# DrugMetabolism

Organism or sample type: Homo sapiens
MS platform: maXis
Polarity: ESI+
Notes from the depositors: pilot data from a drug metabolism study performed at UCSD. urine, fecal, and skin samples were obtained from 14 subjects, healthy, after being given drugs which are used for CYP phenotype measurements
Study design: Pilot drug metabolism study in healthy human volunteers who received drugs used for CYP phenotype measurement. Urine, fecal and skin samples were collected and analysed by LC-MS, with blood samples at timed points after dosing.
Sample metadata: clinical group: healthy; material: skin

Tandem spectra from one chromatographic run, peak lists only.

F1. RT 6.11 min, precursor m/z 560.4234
BEGIN PEAKS
101.093[15]
108.081[7]
115.106[40]
116.078[8]
117.087[100]
119.090[6]
166.122[6]
173.111[9]
173.147[16]
174.157[7]
175.132[68]
203.000[7]
233.173[19]
234.170[8]
291.224[11]
292.216[8]
337.111[7]
369.257[9]
369.331[7]
429.358[9]
541.491[7]
557.448[6]
END PEAKS

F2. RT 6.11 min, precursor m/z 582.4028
BEGIN PEAKS
111.075[3]
115.106[2]
185.132[2]
214.154[3]
231.201[2]
255.236[1]
262.998[1]
293.171[1]
318.157[1]
484.408[1]
526.121[1]
533.251[2]
558.015[1]
561.489[2]
564.380[1]
579.391[3]
579.425[3]
579.667[3]
579.717[1]
580.420[2]
580.471[2]
582.404[100]
END PEAKS

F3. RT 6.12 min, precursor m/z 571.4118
BEGIN PEAKS
81.026[65]
99.075[13]
115.108[71]
117.089[37]
173.152[100]
174.155[14]
185.134[77]
214.152[54]
231.192[42]
233.172[23]
264.269[12]
272.207[20]
349.264[17]
369.264[16]
387.271[16]
427.299[13]
429.276[23]
429.312[15]
485.347[13]
487.324[12]
568.464[13]
569.457[19]
END PEAKS

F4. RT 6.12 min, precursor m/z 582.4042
BEGIN PEAKS
115.112[2]
173.149[1]
183.100[1]
185.131[1]
207.167[1]
214.153[2]
217.159[1]
269.095[1]
273.165[1]
277.177[1]
305.872[1]
337.100[1]
562.488[1]
571.390[1]
572.418[1]
579.428[2]
579.653[1]
579.930[1]
580.112[2]
580.441[2]
580.592[1]
582.403[100]
END PEAKS

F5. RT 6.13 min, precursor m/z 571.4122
BEGIN PEAKS
81.025[57]
101.092[9]
115.106[72]
117.085[26]
173.152[90]
174.157[8]
175.131[31]
185.133[100]
214.154[86]
215.153[9]
231.195[35]
232.208[8]
233.176[12]
243.174[44]
272.202[14]
301.720[10]
317.180[28]
337.107[11]
369.259[10]
493.416[15]
569.439[44]
571.404[9]
END PEAKS

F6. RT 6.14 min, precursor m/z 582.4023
BEGIN PEAKS
111.072[1]
115.109[2]
162.940[1]
173.116[1]
173.149[1]
214.155[1]
243.174[1]
263.165[1]
272.200[1]
315.142[1]
337.092[1]
466.306[1]
534.295[1]
549.727[1]
558.014[1]
562.525[1]
579.397[1]
579.430[1]
579.665[1]
579.920[1]
580.427[2]
582.403[100]
END PEAKS

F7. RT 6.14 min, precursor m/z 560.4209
BEGIN PEAKS
97.097[10]
99.071[9]
115.072[43]
115.109[57]
116.111[14]
117.088[100]
118.089[8]
157.123[8]
173.117[7]
173.150[39]
174.137[8]
175.131[78]
176.137[12]
209.190[7]
233.174[39]
251.181[8]
291.225[7]
328.186[7]
349.259[7]
503.321[7]
540.423[7]
557.435[12]
END PEAKS

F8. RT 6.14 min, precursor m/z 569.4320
BEGIN PEAKS
81.026[56]
115.072[13]
115.107[59]
116.112[18]
117.087[29]
173.153[100]
174.154[13]
175.126[13]
176.138[11]
185.133[73]
214.153[87]
231.197[34]
233.173[20]
243.176[34]
289.242[12]
311.223[14]
395.352[12]
425.316[12]
487.334[15]
567.418[13]
567.461[12]
569.436[37]
END PEAKS

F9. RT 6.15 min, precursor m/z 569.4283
BEGIN PEAKS
81.026[52]
101.093[9]
115.109[100]
116.118[12]
117.087[45]
173.152[98]
185.134[63]
196.104[10]
214.154[67]
231.196[45]
232.198[12]
243.174[55]
255.152[13]
272.200[12]
289.242[12]
293.210[15]
347.274[15]
387.269[12]
429.287[17]
487.324[12]
566.475[22]
567.408[12]
END PEAKS

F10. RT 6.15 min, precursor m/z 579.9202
BEGIN PEAKS
101.093[34]
115.107[73]
121.093[55]
173.152[49]
177.112[35]
195.136[54]
217.106[38]
243.180[58]
263.249[34]
265.142[72]
272.194[38]
277.215[100]
295.231[43]
337.102[77]
459.417[33]
491.393[33]
560.505[42]
561.610[32]
577.349[34]
577.392[39]
578.405[51]
579.911[37]
END PEAKS

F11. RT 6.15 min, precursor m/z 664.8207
BEGIN PEAKS
99.078[16]
108.082[23]
117.087[29]
133.084[16]
137.108[19]
166.126[18]
175.131[34]
204.158[20]
215.143[21]
233.176[37]
234.177[19]
309.247[15]
423.361[100]
424.375[34]
483.362[16]
552.341[19]
581.482[16]
582.395[16]
661.355[75]
661.457[43]
662.363[71]
662.472[30]
END PEAKS

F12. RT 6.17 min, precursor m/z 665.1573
BEGIN PEAKS
108.079[13]
115.071[18]
117.088[84]
135.098[13]
137.104[27]
159.134[14]
175.131[100]
176.135[26]
195.147[31]
231.160[21]
233.174[25]
311.277[12]
367.258[12]
423.364[15]
607.390[20]
608.394[16]
661.352[27]
661.448[31]
661.504[13]
662.367[46]
662.453[33]
663.465[34]
END PEAKS

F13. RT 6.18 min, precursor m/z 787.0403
BEGIN PEAKS
101.054[4]
117.088[5]
273.188[4]
302.715[4]
337.104[4]
363.912[3]
365.138[21]
389.261[6]
445.239[3]
495.114[3]
505.325[7]
621.417[5]
737.498[4]
783.541[26]
783.873[28]
784.045[5]
784.205[24]
784.544[25]
784.862[7]
785.201[6]
785.540[22]
787.042[100]
END PEAKS

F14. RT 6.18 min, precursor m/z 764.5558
BEGIN PEAKS
101.093[31]
108.084[15]
117.087[78]
137.104[58]
157.119[49]
175.127[98]
186.120[22]
195.147[28]
204.156[52]
206.139[16]
231.160[15]
233.174[100]
234.181[20]
262.195[15]
291.218[67]
337.103[15]
368.271[15]
421.234[16]
425.305[19]
447.320[22]
523.380[19]
762.561[19]
END PEAKS

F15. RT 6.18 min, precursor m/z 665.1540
BEGIN PEAKS
81.064[13]
87.039[17]
99.076[31]
101.096[14]
108.083[49]
117.086[100]
137.104[19]
157.122[21]
158.109[18]
175.132[60]
176.137[28]
204.149[16]
233.171[28]
337.105[13]
541.392[18]
661.456[28]
661.948[17]
662.359[31]
662.452[25]
662.494[20]
663.466[45]
663.547[16]
END PEAKS

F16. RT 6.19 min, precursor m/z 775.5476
BEGIN PEAKS
99.076[20]
115.071[33]
117.087[34]
157.100[28]
157.120[30]
175.129[30]
186.122[100]
215.144[55]
233.174[31]
244.166[66]
273.185[37]
302.207[34]
302.709[22]
331.229[30]
337.103[24]
389.249[27]
447.294[37]
505.337[25]
563.381[43]
621.420[25]
679.462[30]
737.507[39]
END PEAKS

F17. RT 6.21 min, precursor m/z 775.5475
BEGIN PEAKS
99.075[33]
101.091[33]
115.070[34]
117.087[58]
157.104[29]
157.117[37]
175.130[52]
186.122[99]
214.136[36]
215.144[71]
233.177[30]
244.165[100]
273.184[57]
302.207[55]
331.225[30]
389.250[47]
447.296[42]
505.329[30]
563.374[36]
621.424[32]
679.462[37]
737.495[35]
END PEAKS

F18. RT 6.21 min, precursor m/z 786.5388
BEGIN PEAKS
81.024[1]
87.039[1]
175.130[2]
186.125[3]
278.240[1]
302.716[2]
365.136[2]
505.336[2]
563.379[2]
589.543[1]
691.501[2]
775.553[1]
782.581[2]
782.633[2]
783.071[2]
783.530[5]
783.587[5]
783.870[11]
784.059[3]
784.205[6]
784.556[8]
786.539[100]
END PEAKS

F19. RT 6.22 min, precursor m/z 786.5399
BEGIN PEAKS
157.116[2]
175.131[3]
186.130[2]
233.176[1]
273.182[1]
302.216[1]
365.133[4]
366.144[2]
389.250[1]
389.273[1]
447.305[1]
679.465[1]
783.187[1]
783.543[3]
783.598[5]
783.877[8]
784.062[5]
784.201[6]
784.551[7]
784.869[1]
785.033[2]
786.538[100]
END PEAKS

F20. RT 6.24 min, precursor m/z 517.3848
BEGIN PEAKS
117.086[6]
149.059[10]
179.071[5]
215.144[6]
216.180[6]
232.126[5]
233.113[100]
235.131[7]
251.121[7]
253.184[5]
262.903[7]
326.151[5]
329.196[5]
347.179[10]
385.158[5]
385.266[6]
393.350[5]
419.266[6]
460.311[6]
487.341[5]
493.130[8]
517.389[98]
END PEAKS

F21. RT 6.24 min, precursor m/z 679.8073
BEGIN PEAKS
273.183[7]
305.868[5]
337.105[37]
338.105[6]
365.138[100]
366.140[25]
409.271[4]
438.792[5]
496.326[5]
554.375[4]
END PEAKS

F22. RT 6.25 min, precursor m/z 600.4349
BEGIN PEAKS
81.025[100]
115.108[96]
117.087[39]
173.150[82]
174.157[13]
175.132[35]
185.132[86]
214.157[61]
215.161[17]
231.194[39]
233.173[38]
243.175[27]
255.159[15]
261.111[17]
272.196[20]
317.174[13]
365.133[13]
429.281[23]
597.455[26]
598.471[13]
598.578[14]
600.438[14]
END PEAKS

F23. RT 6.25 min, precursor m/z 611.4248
BEGIN PEAKS
82.031[2]
85.096[2]
108.082[3]
174.112[2]
191.077[2]
214.153[2]
216.185[2]
231.219[3]
233.155[2]
275.048[2]
381.321[2]
407.363[2]
423.367[18]
424.367[9]
484.310[2]
493.367[2]
590.550[3]
608.548[3]
609.314[2]
609.457[4]
609.516[3]
611.424[100]
END PEAKS

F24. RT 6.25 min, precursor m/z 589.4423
BEGIN PEAKS
83.076[11]
97.096[7]
99.076[6]
101.092[18]
108.083[12]
115.069[21]
115.108[39]
117.087[100]
118.091[8]
173.152[33]
175.136[40]
210.160[7]
233.181[19]
234.174[12]
255.225[7]
269.007[8]
273.201[9]
291.223[9]
337.079[7]
365.201[6]
407.301[7]
558.014[25]
END PEAKS

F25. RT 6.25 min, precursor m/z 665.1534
BEGIN PEAKS
101.091[12]
108.082[36]
115.069[28]
117.088[100]
118.094[14]
137.103[20]
157.120[31]
166.124[21]
175.132[43]
176.134[14]
195.147[14]
233.177[32]
234.178[16]
291.222[19]
365.145[9]
367.270[14]
426.314[13]
495.268[15]
607.390[10]
661.468[11]
663.464[27]
663.517[46]
END PEAKS

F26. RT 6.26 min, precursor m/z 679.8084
BEGIN PEAKS
117.087[9]
175.135[4]
215.143[5]
244.164[9]
337.104[44]
338.109[15]
365.136[100]
366.140[21]
371.241[5]
409.263[8]
438.280[9]
438.791[6]
467.310[7]
467.811[4]
525.358[5]
525.851[5]
677.464[8]
677.550[5]
END PEAKS

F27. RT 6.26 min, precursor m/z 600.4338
BEGIN PEAKS
81.025[49]
101.092[10]
115.108[85]
117.087[45]
173.151[100]
175.131[16]
185.134[65]
214.153[83]
231.194[32]
233.170[10]
243.181[17]
255.156[14]
267.092[8]
272.195[14]
289.246[18]
301.220[9]
347.282[9]
387.271[8]
429.292[10]
543.392[9]
597.436[13]
600.433[11]
END PEAKS

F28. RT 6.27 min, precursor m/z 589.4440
BEGIN PEAKS
101.092[7]
115.075[9]
115.108[49]
116.114[9]
117.087[100]
118.090[9]
137.057[7]
137.101[7]
173.153[40]
175.129[54]
176.137[7]
204.146[6]
231.196[7]
233.173[33]
233.202[6]
251.189[6]
291.214[11]
310.312[11]
395.371[6]
407.316[6]
558.018[7]
587.473[6]
END PEAKS

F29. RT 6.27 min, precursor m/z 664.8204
BEGIN PEAKS
87.039[30]
99.076[15]
101.090[18]
108.083[35]
115.072[33]
117.086[97]
137.102[18]
157.118[32]
166.126[47]
175.132[100]
176.130[13]
195.143[12]
204.150[26]
233.174[48]
291.218[22]
367.269[13]
407.310[15]
483.346[12]
607.386[17]
608.397[13]
661.454[12]
662.465[15]
END PEAKS

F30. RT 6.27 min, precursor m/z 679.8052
BEGIN PEAKS
117.088[7]
137.103[6]
157.120[6]
175.131[7]
214.133[4]
247.829[8]
273.189[7]
337.105[63]
338.115[8]
351.231[5]
365.136[100]
366.141[24]
380.249[6]
389.254[8]
409.267[4]
438.792[8]
467.307[15]
467.814[6]
487.312[5]
496.341[10]
677.123[7]
677.461[6]
END PEAKS

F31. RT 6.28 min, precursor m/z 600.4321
BEGIN PEAKS
81.026[69]
87.042[10]
99.075[16]
108.083[11]
115.108[85]
117.086[78]
173.151[94]
175.133[31]
185.132[95]
214.154[100]
215.158[11]
231.194[48]
233.170[21]
243.175[31]
272.193[30]
291.212[10]
309.225[10]
365.139[16]
369.270[11]
485.350[10]
543.391[21]
561.410[10]
END PEAKS

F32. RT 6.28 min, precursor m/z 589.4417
BEGIN PEAKS
99.073[10]
101.091[19]
115.072[17]
115.108[65]
117.087[100]
118.090[10]
145.117[6]
173.149[35]
175.131[75]
176.137[16]
233.172[39]
291.213[13]
310.305[12]
349.268[9]
367.264[14]
452.348[6]
558.021[8]
586.039[9]
586.365[6]
587.481[9]
587.555[6]
589.446[14]
END PEAKS

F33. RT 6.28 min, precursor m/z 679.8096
BEGIN PEAKS
206.139[4]
267.178[7]
273.183[5]
313.201[4]
337.106[43]
338.107[11]
365.137[100]
366.141[31]
367.138[7]
380.256[4]
389.250[5]
409.271[6]
438.287[9]
END PEAKS

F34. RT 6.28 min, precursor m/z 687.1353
BEGIN PEAKS
87.040[6]
99.077[6]
108.085[6]
117.087[5]
155.078[5]
157.119[5]
175.130[7]
176.133[5]
193.774[9]
331.233[5]
349.254[6]
350.239[5]
411.361[6]
447.294[5]
447.327[5]
505.329[8]
622.737[4]
679.476[6]
684.517[4]
684.622[7]
685.462[8]
687.138[100]
END PEAKS

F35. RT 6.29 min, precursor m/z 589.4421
BEGIN PEAKS
77.055[5]
99.074[4]
101.091[9]
115.072[10]
115.108[61]
117.087[100]
173.150[41]
174.145[6]
175.130[48]
176.135[4]
231.192[9]
233.174[29]
234.172[5]
251.182[7]
289.232[6]
291.214[6]
292.220[6]
587.461[4]
589.436[9]
END PEAKS

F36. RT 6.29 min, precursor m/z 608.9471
BEGIN PEAKS
81.028[23]
158.117[20]
173.152[100]
193.144[25]
214.156[55]
219.171[35]
220.132[19]
267.156[31]
272.199[35]
294.242[20]
311.204[19]
365.145[20]
421.193[19]
423.359[44]
425.319[37]
458.325[24]
558.022[19]
603.558[23]
605.476[19]
606.977[21]
607.441[38]
608.954[56]
END PEAKS

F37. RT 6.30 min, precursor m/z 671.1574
BEGIN PEAKS
81.028[18]
87.040[19]
99.076[29]
108.081[59]
115.072[27]
117.088[68]
137.105[100]
166.123[30]
175.130[69]
186.119[31]
195.146[31]
215.149[47]
233.174[25]
244.165[23]
253.852[19]
273.185[26]
291.215[31]
389.251[47]
425.386[19]
447.306[22]
563.391[22]
669.516[22]
END PEAKS

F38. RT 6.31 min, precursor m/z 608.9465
BEGIN PEAKS
81.024[46]
115.109[42]
117.088[52]
137.091[46]
166.096[49]
173.152[62]
175.132[62]
185.136[55]
214.154[53]
215.144[63]
217.158[47]
286.208[35]
301.209[39]
304.075[37]
333.238[35]
423.368[100]
482.156[46]
591.475[48]
600.442[48]
601.426[43]
605.432[47]
605.512[36]
END PEAKS

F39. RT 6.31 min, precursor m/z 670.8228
BEGIN PEAKS
99.076[39]
101.094[16]
108.082[100]
117.088[77]
137.103[36]
166.124[32]
175.132[55]
176.133[25]
186.120[28]
195.147[36]
215.145[21]
233.173[57]
251.187[17]
302.204[20]
313.195[18]
389.251[18]
411.367[23]
447.291[21]
505.334[27]
563.381[28]
621.413[23]
668.458[16]
END PEAKS

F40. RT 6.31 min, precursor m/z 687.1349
BEGIN PEAKS
101.095[6]
117.086[6]
137.102[5]
157.118[8]
175.130[11]
186.125[4]
245.132[4]
247.821[6]
305.868[5]
399.250[5]
524.246[4]
621.423[8]
661.461[5]
666.583[4]
683.373[4]
684.601[4]
684.635[4]
685.153[4]
685.432[20]
685.488[12]
685.539[5]
687.134[100]
END PEAKS

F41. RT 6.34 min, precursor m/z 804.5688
BEGIN PEAKS
99.074[31]
101.091[36]
108.082[39]
115.067[37]
117.086[92]
157.121[36]
159.134[30]
166.124[26]
175.131[100]
186.122[69]
215.146[34]
233.176[48]
244.164[58]
272.182[28]
273.185[27]
291.224[33]
302.210[63]
505.334[48]
563.375[60]
621.416[52]
795.533[32]
801.540[38]
END PEAKS

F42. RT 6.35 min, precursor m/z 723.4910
BEGIN PEAKS
117.086[7]
137.104[4]
175.130[4]
495.267[23]
551.330[31]
552.335[5]
607.391[44]
608.393[14]
609.395[8]
663.454[100]
664.458[50]
665.466[7]
685.438[21]
686.436[9]
END PEAKS

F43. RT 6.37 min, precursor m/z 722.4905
BEGIN PEAKS
117.087[5]
175.130[7]
383.144[5]
439.205[11]
495.265[19]
496.269[5]
551.328[24]
552.334[8]
607.391[39]
608.393[19]
609.396[6]
663.453[100]
664.457[50]
665.462[11]
685.439[16]
686.438[5]
END PEAKS

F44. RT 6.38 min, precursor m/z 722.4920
BEGIN PEAKS
117.087[5]
439.202[4]
495.265[16]
551.328[33]
552.333[10]
607.391[43]
608.395[23]
609.395[5]
663.455[100]
664.457[48]
665.462[11]
685.435[15]
686.444[5]
END PEAKS

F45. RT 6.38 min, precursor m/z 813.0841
BEGIN PEAKS
99.075[39]
115.071[48]
117.087[64]
233.171[43]
273.183[44]
380.251[40]
389.250[61]
418.289[37]
438.784[44]
447.295[54]
467.307[43]
496.329[41]
505.340[48]
525.860[53]
554.874[36]
663.445[39]
679.462[55]
737.504[37]
795.536[36]
810.595[36]
811.543[38]
813.082[100]
END PEAKS

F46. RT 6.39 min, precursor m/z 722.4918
BEGIN PEAKS
439.202[7]
495.266[15]
496.271[5]
551.328[19]
552.330[5]
607.391[31]
608.394[13]
663.455[100]
664.458[48]
665.461[9]
685.438[13]
END PEAKS

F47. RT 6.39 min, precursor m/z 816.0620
BEGIN PEAKS
115.073[1]
157.101[1]
186.124[2]
215.147[2]
233.173[2]
244.166[2]
331.228[2]
389.247[2]
496.332[1]
505.337[2]
554.368[1]
607.392[1]
737.506[2]
795.542[1]
804.588[2]
813.080[7]
813.579[4]
813.636[2]
814.090[5]
814.274[1]
814.555[15]
816.061[100]
END PEAKS

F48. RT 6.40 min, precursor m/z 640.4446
BEGIN PEAKS
147.096[2]
157.102[2]
167.136[2]
173.154[2]
177.109[2]
199.046[2]
211.093[2]
231.196[2]
315.335[2]
325.194[5]
337.111[5]
391.294[2]
411.358[3]
475.841[2]
622.025[2]
625.469[2]
629.942[2]
637.473[5]
637.528[5]
638.561[2]
638.606[3]
640.444[100]
END PEAKS

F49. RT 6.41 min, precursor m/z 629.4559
BEGIN PEAKS
81.026[26]
99.070[9]
115.108[57]
117.088[20]
157.122[10]
173.153[100]
174.153[12]
175.135[19]
185.130[29]
214.154[41]
231.196[32]
233.178[17]
243.175[24]
272.201[21]
289.236[9]
333.299[10]
347.285[9]
369.258[11]
386.345[9]
411.358[13]
429.290[11]
544.354[9]
END PEAKS

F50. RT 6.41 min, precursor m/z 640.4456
BEGIN PEAKS
115.109[3]
117.087[2]
173.153[1]
175.121[2]
213.159[2]
214.156[1]
243.180[3]
244.167[2]
270.173[1]
272.205[1]
327.183[1]
411.365[5]
412.364[3]
423.371[2]
473.180[1]
583.426[1]
607.897[2]
634.794[1]
637.488[2]
637.967[4]
638.480[3]
640.444[100]
END PEAKS

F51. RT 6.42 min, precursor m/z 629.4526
BEGIN PEAKS
81.025[49]
101.090[15]
115.109[60]
117.087[16]
173.152[100]
174.150[12]
175.132[16]
185.134[47]
214.152[96]
231.193[40]
233.178[22]
243.174[54]
272.198[23]
347.286[11]
371.242[11]
411.368[11]
429.280[14]
430.267[10]
445.311[9]
487.319[9]
543.387[11]
627.475[9]
END PEAKS

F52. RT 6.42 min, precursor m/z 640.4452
BEGIN PEAKS
81.026[1]
117.086[2]
137.089[1]
173.151[2]
174.157[2]
214.152[2]
235.127[1]
273.053[1]
299.161[1]
337.105[1]
347.280[1]
398.370[2]
411.362[2]
412.374[1]
518.752[1]
604.222[1]
637.504[1]
637.968[4]
638.460[2]
638.700[1]
638.901[1]
640.447[100]
END PEAKS

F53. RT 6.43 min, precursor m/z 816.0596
BEGIN PEAKS
117.087[3]
157.100[2]
157.119[3]
215.144[2]
233.176[4]
244.167[3]
267.174[3]
305.870[4]
389.252[4]
447.290[3]
467.307[4]
467.820[4]
496.328[4]
525.342[3]
563.378[4]
621.415[3]
641.428[3]
813.090[6]
813.577[7]
813.647[7]
814.548[8]
816.059[100]
END PEAKS

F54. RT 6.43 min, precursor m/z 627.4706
BEGIN PEAKS
81.027[17]
101.089[7]
115.109[40]
117.081[9]
173.151[40]
174.154[6]
175.131[9]
185.133[38]
214.155[33]
231.196[7]
233.168[7]
243.177[13]
272.220[9]
313.201[5]
372.247[5]
429.284[11]
487.323[14]
503.352[5]
546.368[9]
624.032[100]
625.039[13]
627.473[6]
END PEAKS

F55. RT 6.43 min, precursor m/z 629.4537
BEGIN PEAKS
81.025[21]
101.090[13]
115.091[11]
115.107[65]
116.120[8]
117.087[42]
173.151[88]
174.156[9]
175.131[9]
185.133[57]
214.154[100]
231.193[31]
233.178[18]
243.176[27]
272.200[31]
301.221[9]
301.727[8]
333.299[9]
371.238[10]
429.280[9]
487.327[10]
601.442[9]
END PEAKS

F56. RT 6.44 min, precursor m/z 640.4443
BEGIN PEAKS
87.048[1]
115.108[3]
117.093[1]
121.101[1]
173.149[3]
214.155[4]
232.191[1]
235.092[1]
243.171[1]
272.699[2]
301.243[1]
325.194[3]
326.204[1]
429.314[1]
622.502[1]
637.467[2]
637.583[1]
637.963[2]
638.007[1]
638.473[3]
638.610[1]
640.445[100]
END PEAKS

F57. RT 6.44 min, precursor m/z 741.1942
BEGIN PEAKS
175.133[11]
215.144[12]
225.042[18]
239.096[15]
241.093[11]
267.177[12]
281.050[11]
299.062[100]
300.061[16]
301.061[11]
355.068[40]
359.026[28]
360.022[12]
415.034[26]
429.089[25]
431.081[16]
503.112[31]
504.111[13]
642.440[10]
686.808[11]
737.591[13]
739.543[10]
END PEAKS

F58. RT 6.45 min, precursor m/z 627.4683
BEGIN PEAKS
81.026[40]
101.091[16]
115.110[66]
117.087[19]
173.152[100]
174.153[9]
175.132[15]
185.132[24]
214.154[75]
231.197[24]
232.201[9]
233.171[18]
243.174[19]
272.194[14]
291.214[13]
347.277[8]
369.254[12]
371.239[13]
427.302[9]
623.028[10]
624.029[71]
625.037[17]
END PEAKS

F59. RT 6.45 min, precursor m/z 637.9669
BEGIN PEAKS
87.041[29]
115.112[62]
117.085[43]
123.043[30]
161.119[28]
173.155[36]
175.133[35]
207.165[27]
251.141[31]
325.193[38]
328.274[35]
337.102[27]
456.733[28]
465.266[36]
495.399[35]
544.693[34]
554.053[30]
582.089[28]
617.514[35]
635.463[81]
635.519[45]
637.968[100]
END PEAKS

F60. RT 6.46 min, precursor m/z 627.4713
BEGIN PEAKS
81.025[46]
115.108[49]
117.087[35]
173.151[75]
175.131[21]
185.133[75]
214.154[100]
215.158[14]
231.193[35]
233.180[11]
243.177[34]
272.197[22]
289.240[7]
301.218[14]
301.722[12]
369.261[16]
371.245[9]
429.286[13]
485.349[8]
624.037[69]
625.037[13]
627.477[17]
END PEAKS

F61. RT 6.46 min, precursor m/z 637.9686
BEGIN PEAKS
81.027[74]
89.056[35]
115.107[62]
117.090[33]
137.138[32]
173.150[72]
211.093[56]
231.194[35]
233.172[29]
323.156[30]
325.192[74]
337.104[100]
338.104[35]
365.322[37]
504.315[31]
509.008[30]
517.268[29]
534.012[34]
634.451[31]
635.460[47]
635.511[57]
637.968[94]
END PEAKS

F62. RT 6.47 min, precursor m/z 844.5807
BEGIN PEAKS
115.069[8]
173.112[5]
175.132[6]
233.185[6]
284.869[5]
296.090[5]
331.734[6]
337.111[10]
389.270[8]
622.429[6]
772.509[9]
787.243[6]
841.105[6]
841.578[19]
841.641[8]
841.908[16]
842.106[11]
842.244[7]
842.432[5]
842.629[16]
843.062[9]
844.576[100]
END PEAKS

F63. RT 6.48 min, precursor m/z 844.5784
BEGIN PEAKS
117.088[9]
173.146[5]
175.131[8]
177.086[5]
214.130[5]
215.143[7]
244.169[6]
299.276[5]
337.110[5]
564.389[5]
592.420[5]
685.096[5]
783.875[5]
839.743[6]
840.678[5]
841.613[8]
841.915[18]
842.228[9]
842.311[5]
842.591[8]
842.709[5]
844.582[100]
END PEAKS
